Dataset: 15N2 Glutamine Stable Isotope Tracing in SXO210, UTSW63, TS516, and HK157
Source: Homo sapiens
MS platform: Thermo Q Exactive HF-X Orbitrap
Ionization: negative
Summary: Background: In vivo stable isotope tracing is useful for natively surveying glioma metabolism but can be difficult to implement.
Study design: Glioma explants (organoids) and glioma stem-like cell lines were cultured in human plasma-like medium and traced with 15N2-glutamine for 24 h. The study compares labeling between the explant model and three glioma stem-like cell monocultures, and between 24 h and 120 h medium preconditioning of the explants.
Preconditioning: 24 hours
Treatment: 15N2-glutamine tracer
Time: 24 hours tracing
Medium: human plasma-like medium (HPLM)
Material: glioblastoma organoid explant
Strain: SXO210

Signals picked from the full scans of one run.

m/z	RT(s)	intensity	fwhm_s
94.981	563	2.2e6	10
232.924	563	1.0e6	5
101.061	564	2.9e6	20
164.979	566	1.4e6	12
106.041	566	1.3e6	10
165.059	568	1.3e6	6
119.035	569	1.1e7	12
172.958	570	2.8e6	6
164.980	570	1.4e6	8
94.981	572	1.7e6	9
156.991	572	1.1e6	120
103.004	576	8.9e5	9
121.029	579	2.5e7	10
164.980	581	9.4e5	13
172.958	582	3.9e6	17
165.058	582	1.3e6	15
154.947	582	8.2e5	63
121.029	583	2.8e7	8
133.014	586	3.4e6	12
121.029	590	2.3e7	9
96.970	591	1.2e6	8
172.958	595	2.6e6	9
259.022	595	9.6e5	13
119.035	596	1.0e7	14
94.981	597	1.9e6	24
165.015	597	7.7e5	34
164.980	599	1.1e6	9
119.035	603	1.0e7	5
165.016	603	1.2e6	19
106.041	604	8.8e5	7
119.035	607	1.1e7	9
101.061	607	2.6e6	7
121.029	609	2.5e7	15
165.058	609	9.9e5	10
172.958	610	3.1e6	17
141.017	610	3.0e6	50
89.024	610	8.5e5	28
121.029	611	2.0e7	8
119.035	613	1.1e7	7
119.035	616	9.8e6	6
